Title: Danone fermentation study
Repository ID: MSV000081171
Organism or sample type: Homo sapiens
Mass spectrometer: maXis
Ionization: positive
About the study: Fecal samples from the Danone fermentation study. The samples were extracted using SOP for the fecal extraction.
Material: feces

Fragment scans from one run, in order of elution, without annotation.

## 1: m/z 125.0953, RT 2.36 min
125.0971 [100] | 107.0856 [58] | 83.0495 [19] | 84.9579 [12] | 81.0657 [11] | 108.0455 [10] | 102.9731 [7] | 96.0888 [5] | 84.0775 [5] | 110.0732 [5] | 84.0481 [4]

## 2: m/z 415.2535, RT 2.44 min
415.2542 [100] | 133.0844 [92] | 89.0586 [40] | 177.1135 [35] | 134.0947 [12] | 233.0796 [12] | 371.2233 [11] | 202.1088 [10] | 281.0981 [10] | 172.0667 [10] | 145.0501 [9] | 413.2203 [8] | 266.1656 [8] | 120.8535 [7] | 176.1055 [7] | 149.0555 [7] | 388.0337 [7] | 391.1379 [7] | 149.0399 [7] | 205.0174 [7] | 310.1964 [6] | 176.9861 [6] | 303.0877 [6] | 168.0622 [6] | 101.0273 [6] | 114.0553 [6] | 105.0064 [6] | 137.1078 [6] | 196.9756 [6] | 228.0992 [6] | 240.0905 [6] | 279.1031 [6] | 309.1912 [6] | 345.7087 [6] | 360.1931 [6] | 116.0656 [5]

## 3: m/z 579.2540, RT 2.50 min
337.1049 [100] | 265.1408 [76] | 267.1555 [52] | 207.1015 [37] | 365.1356 [28] | 338.1124 [13] | 266.1447 [11] | 208.1018 [10] | 297.1567 [10] | 366.1400 [9] | 174.0918 [8] | 339.7715 [8] | 184.0659 [7] | 263.0980 [7] | 309.1290 [7] | 350.0944 [7] | 249.1413 [7] | 341.1319 [7] | 343.0379 [7] | 157.0444 [7] | 230.0491 [7] | 194.9245 [6] | 254.1157 [6] | 405.6649 [6] | 283.0733 [6] | 436.3726 [6] | 268.1160 [6] | 260.1445 [6] | 303.1146 [6] | 345.0830 [6] | 363.1482 [6] | 419.1926 [6] | 179.9415 [5] | 221.0713 [5] | 265.1126 [5] | 275.0764 [5]

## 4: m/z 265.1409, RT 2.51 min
265.1420 [100] | 207.0992 [48] | 105.0321 [34] | 195.0539 [23] | 186.0431 [9] | 235.0696 [7] | 211.0800 [6] | 175.0372 [6] | 238.0184 [6] | 257.1280 [6] | 106.0400 [5] | 215.0084 [5] | 147.1067 [5] | 95.0856 [5] | 171.0277 [5] | 172.9569 [5] | 129.0721 [5] | 88.9666 [4] | 182.0497 [4] | 157.0967 [4] | 204.0580 [4] | 207.0020 [4] | 159.0888 [4] | 180.1352 [4] | 183.1019 [4] | 208.1243 [4] | 212.1617 [4] | 237.2435 [4] | 117.0019 [4] | 121.0953 [4] | 177.0700 [4] | 196.0776 [4] | 231.1402 [4] | 95.0482 [4] | 79.0557 [3] | 189.0889 [3]

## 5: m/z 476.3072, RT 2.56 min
459.2818 [100] | 133.0845 [59] | 476.3107 [52] | 89.0559 [27] | 260.1126 [23] | 267.1522 [23] | 460.2857 [17] | 261.1139 [15] | 305.0593 [15] | 458.9822 [15] | 99.0273 [12] | 459.1494 [12] | 294.1347 [11] | 423.4038 [11] | 472.0045 [11] | 121.1069 [10] | 438.2105 [10] | 196.1040 [10] | 328.1380 [10] | 371.2489 [10] | 156.0099 [9] | 166.9978 [9] | 334.0958 [9] | 178.1112 [9] | 286.0423 [9] | 154.9941 [9] | 178.0469 [9] | 267.1196 [9] | 352.1837 [9] | 370.1031 [9] | 159.0308 [8] | 195.1253 [8] | 237.1204 [8] | 285.0616 [8] | 300.2126 [8] | 326.0507 [8]

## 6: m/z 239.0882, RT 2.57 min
239.0898 [100] | 163.0752 [27] | 235.0823 [9] | 98.0822 [7] | 179.0685 [7] | 176.0585 [6] | 139.0572 [6] | 231.0818 [6] | 215.0306 [6] | 139.1153 [5] | 105.0332 [5] | 129.0677 [5] | 185.0084 [5] | 217.0405 [5] | 223.1989 [5] | 220.1339 [4] | 106.0367 [4] | 123.0782 [4] | 137.1017 [4] | 83.0861 [4] | 184.0621 [4] | 215.0010 [4] | 136.9166 [4] | 223.0772 [4] | 165.0556 [3] | 203.0560 [3] | 212.1076 [3] | 215.9178 [3]

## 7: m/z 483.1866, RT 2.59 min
481.2670 [100] | 483.1880 [11] | 109.0255 [11] | 207.1017 [10] | 338.0876 [10] | 250.0688 [9] | 319.1160 [8] | 389.0822 [8] | 169.0126 [8] | 277.0904 [8] | 481.2068 [8] | 167.0724 [8] | 181.1029 [8] | 403.1981 [8] | 213.1115 [8] | 103.0400 [7] | 241.0353 [7] | 267.0711 [7] | 269.0854 [7] | 271.0463 [7] | 165.1012 [7] | 267.1031 [7] | 416.0425 [7] | 480.1926 [7] | 272.1314 [7] | 427.1756 [7] | 419.0251 [6] | 268.0785 [6] | 327.0274 [5] | 219.0160 [5] | 339.1067 [5] | 205.0373 [5] | 416.6883 [5] | 464.2019 [5] | 86.0816 [5] | 145.0282 [5]

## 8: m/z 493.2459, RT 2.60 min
493.2521 [100] | 435.2252 [35] | 151.0401 [28] | 475.2325 [22] | 295.1403 [21] | 181.0499 [17] | 308.1815 [16] | 387.2174 [13] | 123.0787 [12] | 197.0143 [12] | 182.0601 [12] | 359.1225 [12] | 149.0577 [12] | 251.0917 [12] | 360.2217 [11] | 436.2241 [11] | 221.1123 [11] | 297.1637 [11] | 337.0953 [10] | 491.2427 [10] | 179.1473 [10] | 281.1328 [10] | 441.1469 [10] | 229.1272 [9] | 225.0683 [9] | 293.1248 [9] | 314.1606 [9] | 427.2200 [9] | 197.0672 [9] | 281.1567 [9] | 309.0843 [9] | 324.2057 [9] | 387.1566 [9] | 491.1796 [9] | 253.1275 [9] | 182.1199 [8]

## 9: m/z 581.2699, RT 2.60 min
337.1053 [100] | 267.1558 [26] | 338.1060 [22] | 265.1411 [16] | 418.1573 [14] | 579.2128 [9] | 167.0723 [8] | 269.1377 [6] | 181.0527 [6] | 337.0523 [6] | 579.1430 [6] | 183.9725 [5] | 173.0544 [5] | 509.1897 [5] | 255.0939 [5] | 317.1280 [5] | 494.6668 [5] | 247.0305 [5] | 366.1311 [5] | 105.0321 [5] | 354.1913 [5] | 312.1362 [4] | 451.0544 [4] | 506.1024 [4] | 133.0875 [4] | 147.0623 [4] | 151.0751 [4] | 265.1034 [4] | 425.6913 [4] | 343.0485 [4] | 417.1508 [4]

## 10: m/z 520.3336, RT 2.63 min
503.3073 [100] | 520.3330 [86] | 133.0867 [50] | 89.0598 [35] | 504.3083 [17] | 337.0998 [15] | 221.1377 [14] | 177.1138 [9] | 219.1014 [7] | 505.3053 [6] | 417.4355 [6] | 371.2262 [5] | 353.2030 [5] | 107.0715 [4] | 180.0862 [4] | 265.1679 [4]

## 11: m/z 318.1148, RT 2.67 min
149.0589 [100] | 150.0619 [57] | 151.0659 [29] | 85.0270 [27] | 309.1201 [25] | 305.0970 [21] | 245.0868 [21] | 249.1143 [20] | 207.0673 [19] | 285.0994 [18] | 226.0816 [16] | 177.0077 [13] | 167.0707 [12] | 197.0504 [12] | 230.0346 [12] | 168.0273 [12] | 287.0809 [12] | 127.0959 [11] | 190.0975 [11] | 238.0052 [11] | 233.0891 [11] | 270.1402 [11] | 280.1498 [10] | 97.0245 [10] | 253.0190 [10] | 149.0132 [9] | 189.0920 [9] | 236.1161 [9] | 316.1329 [9] | 105.0307 [8] | 214.0882 [8] | 217.9908 [8] | 227.0871 [8] | 272.0922 [8] | 153.0524 [8] | 183.1060 [8]

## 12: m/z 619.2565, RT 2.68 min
619.2590 [100] | 307.1492 [23] | 337.1035 [21] | 311.1566 [16] | 305.1318 [10] | 181.0441 [10] | 349.1075 [9] | 459.1497 [9] | 539.9232 [9] | 365.1310 [8] | 137.0575 [7] | 350.1255 [7] | 617.2896 [7] | 374.1422 [6] | 353.2092 [6] | 351.1783 [6] | 367.1719 [6] | 291.2202 [6] | 331.1376 [6] | 539.9951 [6] | 193.0670 [6] | 238.0730 [5] | 410.1756 [5] | 432.1120 [5] | 441.5414 [5] | 617.2173 [5] | 201.0909 [5] | 469.1747 [5] | 307.0876 [5] | 431.1590 [5] | 305.0988 [5] | 314.1602 [5] | 501.2041 [5] | 561.9988 [5] | 496.7240 [5] | 180.1004 [5]

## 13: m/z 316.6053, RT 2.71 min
149.0594 [100] | 105.0325 [13] | 150.0637 [11] | 305.0962 [7]

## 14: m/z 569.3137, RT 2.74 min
569.3152 [100] | 249.1093 [11] | 181.0476 [5] | 267.1261 [5] | 356.2194 [3] | 337.1057 [2] | 419.1337 [2] | 408.1868 [2] | 488.0849 [2] | 251.1258 [2] | 304.0595 [2] | 329.1243 [2] | 515.7039 [2] | 130.8607 [2] | 177.0312 [2] | 307.0256 [2] | 426.1241 [2] | 567.3751 [2] | 133.0676 [2] | 323.1522 [2] | 359.0701 [2] | 466.0219 [2] | 549.3424 [2] | 213.1268 [1] | 226.1115 [1] | 432.1126 [1] | 434.8512 [1] | 255.0915 [1] | 539.1231 [1] | 493.6038 [1] | 373.1376 [1] | 377.0610 [1] | 134.0865 [1] | 205.0919 [1] | 359.1444 [1] | 416.8170 [1]

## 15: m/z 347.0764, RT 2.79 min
347.0771 [100] | 317.0306 [95] | 332.0570 [18] | 314.0462 [13] | 289.0324 [11] | 163.0286 [9] | 318.0301 [9] | 182.9914 [8] | 290.1309 [8] | 105.0306 [7] | 230.0909 [6] | 280.1057 [5] | 262.1355 [5] | 123.0392 [5] | 150.9818 [5] | 317.9062 [5] | 333.0634 [5] | 225.0859 [4] | 273.0999 [4] | 324.6720 [4] | 328.0994 [4] | 83.0857 [4] | 219.1007 [4] | 331.0414 [4] | 199.0343 [4]

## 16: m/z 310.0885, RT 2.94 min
310.0897 [100] | 245.0713 [31] | 197.0075 [30] | 97.0279 [29] | 277.0796 [28] | 274.1004 [27] | 308.1550 [27] | 193.0469 [25] | 195.0387 [25] | 295.0986 [24] | 209.1148 [20] | 179.0701 [20] | 211.1400 [20] | 247.0120 [20] | 294.0652 [20] | 101.0168 [19] | 268.0024 [19] | 190.0678 [19] | 293.1266 [19] | 296.1532 [19] | 232.1299 [17] | 262.9788 [17] | 98.9765 [17] | 164.0714 [16] | 199.0653 [15] | 231.0627 [15] | 137.0935 [14] | 152.9886 [14] | 286.9950 [14] | 189.1084 [14] | 222.0210 [14] | 237.0278 [14] | 278.0528 [14] | 307.1008 [14] | 84.0791 [13] | 95.0519 [13]

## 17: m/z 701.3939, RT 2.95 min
701.3948 [100] | 415.1651 [16] | 263.0793 [9] | 513.1357 [9] | 245.0698 [7] | 227.0630 [4] | 329.1282 [4] | 514.1483 [3] | 337.1008 [3] | 698.4368 [3] | 416.1653 [3] | 365.1375 [3] | 511.1618 [2] | 445.1868 [2] | 511.2230 [2] | 433.1716 [2] | 515.1824 [2] | 183.0311 [2] | 417.1680 [2] | 699.8401 [2] | 265.0816 [2] | 513.2383 [2] | 388.1534 [2] | 414.2504 [2] | 373.1724 [2] | 225.0789 [2] | 323.1559 [2] | 403.1175 [2] | 401.1341 [2] | 392.1779 [2] | 136.1003 [2] | 278.2031 [2] | 366.1455 [2] | 681.4179 [2] | 699.2590 [2] | 167.0656 [2]

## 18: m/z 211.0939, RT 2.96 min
211.0954 [100] | 149.0595 [78] | 105.0325 [32] | 133.0974 [7] | 123.0465 [7] | 150.0702 [5] | 193.1584 [5] | 95.0725 [4] | 109.0979 [4] | 170.0616 [4] | 153.0917 [4] | 160.1004 [4] | 178.0814 [4] | 175.1422 [3] | 194.1158 [3] | 135.1165 [3] | 187.0793 [3] | 188.9693 [3]

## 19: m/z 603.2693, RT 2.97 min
415.1654 [100] | 245.0695 [29] | 416.1706 [24] | 263.0815 [21] | 227.0587 [14] | 209.0490 [12] | 365.1382 [10] | 264.0844 [8] | 433.1818 [7] | 307.1481 [6] | 291.1256 [5] | 415.1138 [5] | 265.1487 [5] | 293.0757 [5] | 181.0484 [5] | 319.0337 [4]

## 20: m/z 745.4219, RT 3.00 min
745.4197 [100] | 429.1488 [11] | 741.4670 [4] | 430.1602 [4] | 337.0986 [3] | 725.4476 [2] | 371.0927 [2] | 107.0474 [2] | 743.3960 [2] | 223.0103 [2] | 501.2137 [2] | 317.1791 [2] | 232.0718 [2] | 498.2049 [1] | 365.1443 [1] | 267.1278 [1] | 187.1103 [1] | 217.0447 [1] | 507.1795 [1] | 308.9404 [1] | 685.6102 [1] | 443.1152 [1] | 445.1711 [1] | 742.3279 [1] | 106.9624 [1] | 431.1666 [1] | 510.6848 [1] | 193.0858 [1] | 223.0446 [1] | 357.1251 [1] | 506.1873 [1] | 509.7229 [1] | 90.0622 [1] | 136.0828 [1] | 338.1065 [1] | 353.4346 [1]

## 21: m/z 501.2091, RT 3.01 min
501.2104 [100] | 498.2024 [18] | 498.7026 [10] | 499.2061 [7] | 107.0491 [6] | 268.0965 [5] | 291.0908 [3] | 225.0403 [3] | 207.0326 [3] | 499.6964 [3] | 158.9937 [2] | 185.0471 [2] | 417.6755 [1] | 163.0071 [1] | 189.0255 [1] | 417.1695 [1] | 108.0505 [1] | 499.2568 [1] | 249.0458 [1] | 344.6793 [1] | 309.1127 [1] | 207.0799 [1] | 181.0157 [1] | 194.0505 [1] | 177.0086 [1] | 373.1290 [1] | 219.0192 [1] | 283.1609 [1] | 355.1006 [1] | 473.4141 [1] | 223.0263 [1] | 237.0954 [1] | 349.1689 [1] | 418.1729 [1] | 498.8240 [1] | 386.0592 [1]

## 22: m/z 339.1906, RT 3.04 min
337.1045 [100] | 182.0801 [18] | 164.0707 [13] | 136.0756 [5]

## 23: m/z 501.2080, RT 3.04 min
501.2108 [100] | 197.0143 [11] | 215.0202 [9] | 498.2451 [8] | 203.0598 [8] | 492.1964 [8] | 242.9988 [7] | 177.0058 [7] | 498.7497 [6] | 259.0857 [6] | 225.0679 [6] | 301.1005 [5] | 499.2250 [5] | 336.1463 [5] | 451.1592 [5] | 498.3505 [5] | 182.0515 [5] | 203.0337 [5] | 223.0393 [5] | 371.1868 [5] | 298.1968 [5] | 334.0960 [5] | 107.0469 [5] | 167.0880 [5] | 203.1471 [5] | 242.0935 [5] | 359.0620 [5] | 420.0948 [5] | 453.1776 [5] | 263.1253 [4] | 285.0845 [4] | 407.0536 [4] | 417.0536 [4] | 489.2827 [4] | 281.0630 [4] | 464.2519 [4]

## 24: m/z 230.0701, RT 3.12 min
230.0701 [100] | 105.0325 [60] | 215.0219 [25] | 197.0118 [19] | 149.0584 [19] | 179.0006 [14] | 150.0630 [10] | 163.0275 [6] | 207.0539 [6] | 160.9899 [6] | 225.0629 [6] | 181.0380 [6] | 106.0359 [5] | 198.0141 [3] | 212.0975 [3] | 77.0386 [3]

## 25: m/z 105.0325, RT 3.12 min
105.0329 [100] | 95.0483 [13] | 77.0377 [12]

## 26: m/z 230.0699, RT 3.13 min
230.0697 [100] | 105.0325 [55] | 197.0116 [25] | 215.0222 [23] | 149.0591 [12] | 179.0006 [10] | 150.0609 [8] | 207.0529 [7] | 163.0261 [6] | 106.0360 [6] | 181.0368 [5] | 225.0643 [5] | 160.9890 [5] | 95.0469 [2] | 145.0174 [2]

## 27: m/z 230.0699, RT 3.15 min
230.0699 [100] | 105.0323 [59] | 215.0223 [30] | 197.0116 [21] | 149.0579 [17] | 179.0003 [16] | 150.0612 [11] | 225.0641 [8] | 106.0359 [8] | 160.9904 [7] | 207.0534 [6] | 163.0274 [5] | 181.0387 [3] | 77.0370 [3] | 145.0172 [3]

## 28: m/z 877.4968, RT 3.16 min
877.4976 [100] | 873.5417 [4] | 177.1111 [3] | 213.0281 [3] | 182.0885 [3] | 272.0660 [3] | 371.1679 [3] | 778.4149 [3] | 351.1887 [3] | 353.1994 [3] | 526.1587 [3] | 492.1526 [3] | 683.3981 [3] | 739.0760 [3] | 224.0944 [3] | 569.1202 [3] | 665.2319 [3] | 365.1704 [3] | 605.1312 [3] | 567.6506 [2] | 207.1352 [2] | 330.0030 [2] | 675.1475 [2] | 353.0417 [2] | 571.2153 [2] | 587.6738 [2] | 667.1224 [2] | 875.5247 [2] | 180.1006 [2] | 313.0670 [2] | 353.1069 [2] | 191.0705 [2] | 241.1742 [2] | 371.0580 [2] | 315.0895 [2] | 581.7505 [2]

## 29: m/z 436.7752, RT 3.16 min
89.0589 [100] | 177.1108 [98] | 133.0842 [97] | 283.0259 [62] | 102.0670 [42] | 155.0975 [37] | 144.0776 [34] | 221.1383 [34] | 199.1247 [32] | 166.0904 [28] | 188.1000 [26] | 124.0803 [23] | 334.0931 [19] | 225.1100 [18] | 434.2105 [18] | 267.0532 [15] | 377.3791 [15] | 233.0758 [15] | 105.0343 [14] | 149.0614 [14] | 428.2738 [14] | 173.0855 [14] | 281.0327 [14] | 434.1161 [13] | 276.0864 [13] | 282.0802 [12] | 379.1395 [12] | 265.0015 [12] | 265.0558 [12] | 215.0027 [11] | 162.0608 [11] | 170.0592 [11] | 211.0906 [11] | 232.1311 [11] | 300.1202 [11] | 435.2303 [11]

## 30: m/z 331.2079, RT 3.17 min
331.2074 [100] | 149.0594 [90] | 329.1930 [9] | 230.0641 [5] | 105.0327 [5] | 150.0611 [5] | 301.1110 [5] | 255.1137 [5] | 329.1464 [4]

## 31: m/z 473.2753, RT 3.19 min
181.0965 [100] | 261.1092 [25] | 263.1270 [16] | 265.1400 [15] | 330.1843 [14] | 233.0768 [12] | 182.1009 [11] | 283.0265 [10] | 167.0788 [9] | 455.2534 [9] | 262.1151 [8] | 470.2493 [8] | 375.1258 [8] | 289.1196 [7] | 317.0721 [7] | 345.1772 [7] | 346.1730 [7] | 86.0965 [6] | 267.1496 [6] | 164.1433 [6] | 317.0990 [6] | 210.1185 [6] | 247.0816 [6] | 249.0453 [6] | 155.0417 [6] | 166.0699 [6] | 175.9773 [6] | 281.1057 [6] | 230.0717 [5] | 421.1823 [5] | 105.0326 [5] | 153.0685 [5] | 316.1129 [5] | 440.7140 [5] | 457.2711 [5] | 212.0683 [5]

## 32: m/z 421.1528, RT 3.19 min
421.1509 [100] | 247.0833 [43] | 149.0585 [38] | 229.0774 [27] | 211.0933 [26] | 248.0833 [23] | 133.0897 [21] | 211.0698 [20] | 235.0910 [18] | 180.9852 [14] | 217.0747 [13] | 233.0741 [12] | 193.1151 [12] | 419.1483 [12] | 205.0825 [10] | 229.0527 [10] | 253.0583 [9] | 371.0521 [9] | 344.1562 [9] | 215.0232 [8] | 221.1312 [8] | 343.0847 [8] | 194.0291 [8] | 294.0955 [8] | 216.0347 [8] | 277.2009 [8] | 124.0182 [7] | 157.1050 [7] | 177.0616 [7] | 250.1222 [7] | 273.1668 [7] | 290.1667 [7] | 211.1358 [7] | 227.1225 [7] | 230.0781 [7] | 231.8037 [7]

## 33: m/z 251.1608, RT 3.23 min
251.1634 [100] | 249.0572 [7] | 123.0812 [6] | 192.1336 [5] | 242.0717 [5] | 149.0965 [5] | 209.0872 [5] | 233.1526 [4] | 225.0414 [4] | 245.0869 [4] | 235.1444 [3]

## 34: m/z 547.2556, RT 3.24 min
337.1044 [100] | 338.1084 [23] | 233.0787 [17]

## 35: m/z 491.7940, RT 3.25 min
166.0886 [100] | 89.0582 [81] | 210.1177 [65] | 133.0849 [57] | 177.1125 [51] | 279.1135 [32] | 483.2887 [31] | 232.1460 [29] | 432.2075 [27] | 483.7869 [27] | 144.0788 [27] | 484.2777 [27] | 87.0425 [25] | 179.0009 [21] | 331.2001 [20] | 167.0692 [19] | 134.0876 [18] | 288.1212 [18] | 489.9335 [18] | 295.6859 [17] | 301.1133 [17] | 472.2853 [17] | 490.2892 [17] | 149.0197 [17] | 243.1427 [16] | 80.0527 [16] | 481.3064 [16] | 482.0820 [16] | 223.1661 [15] | 320.6846 [14] | 163.0331 [14] | 197.0098 [14] | 233.0768 [14] | 489.0916 [14] | 374.1072 [14] | 435.2100 [14]

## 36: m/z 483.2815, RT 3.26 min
133.0851 [100] | 89.0583 [64] | 166.0897 [61] | 177.1121 [47] | 232.1271 [28] | 221.1395 [25] | 87.0425 [23] | 233.0776 [20] | 188.1044 [19] | 185.0782 [17] | 102.0684 [15] | 80.0522 [14] | 177.0851 [13] | 301.1299 [12] | 265.1582 [12] | 210.1130 [12] | 197.0115 [12] | 337.1055 [11] | 456.2221 [11] | 380.2513 [10] | 277.1057 [10] | 419.2209 [10] | 483.2776 [10] | 144.0771 [10] | 131.0708 [10] | 137.0915 [9] | 478.1784 [9] | 349.1402 [9] | 275.1316 [8] | 372.0233 [8] | 279.0896 [8] | 133.0574 [8] | 199.1262 [8] | 312.1526 [8] | 378.1667 [8] | 133.1179 [7]

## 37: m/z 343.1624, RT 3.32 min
163.0745 [100] | 343.1648 [82] | 105.0323 [25] | 164.0766 [12] | 341.1566 [6] | 285.0710 [5] | 315.0509 [5] | 124.0816 [4] | 341.2388 [4]

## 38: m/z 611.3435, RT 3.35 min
468.2487 [100] | 611.3472 [80] | 593.3319 [58] | 344.1748 [57] | 594.3330 [29] | 469.2462 [29] | 343.1659 [21] | 301.1624 [19] | 345.1703 [19] | 179.0007 [17] | 231.1134 [16] | 286.1620 [16] | 399.0733 [16] | 271.1403 [14] | 329.1516 [14] | 592.3250 [14] | 102.0668 [13] | 337.1058 [12] | 486.2400 [12] | 180.0951 [12] | 438.2116 [11] | 187.1530 [10] | 289.1504 [10] | 200.0269 [10] | 360.1681 [9] | 467.1044 [9] | 456.8258 [9] | 258.1009 [9] | 130.0459 [8] | 159.1147 [8] | 346.1523 [8] | 464.1429 [8] | 494.6805 [8] | 591.3223 [8] | 330.0610 [8] | 365.1264 [8]

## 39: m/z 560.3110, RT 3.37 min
560.3100 [100] | 549.3232 [19] | 89.0575 [18] | 558.3333 [17] | 557.8324 [15] | 549.8191 [15] | 133.0822 [12] | 232.1268 [11] | 188.1007 [10] | 557.8076 [9] | 337.1110 [9] | 557.3174 [8] | 276.1526 [6] | 549.2781 [6] | 126.0905 [5] | 320.1713 [5] | 365.1241 [5] | 558.2099 [5] | 357.1785 [4] | 543.2639 [4] | 99.0458 [4] | 508.6960 [4] | 141.0598 [4] | 180.0955 [4] | 195.1140 [4] | 268.0981 [4] | 394.7068 [4] | 270.2796 [4] | 285.0509 [4] | 299.0792 [4] | 359.1222 [4] | 213.1694 [3] | 342.1031 [3] | 558.2470 [3] | 551.6830 [3] | 550.8227 [3]

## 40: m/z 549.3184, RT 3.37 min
337.1036 [100] | 338.1053 [22] | 233.0756 [20] | 133.0847 [20] | 89.0585 [20] | 254.1449 [8] | 549.3126 [6] | 199.1272 [6] | 210.1212 [4] | 166.0878 [4]
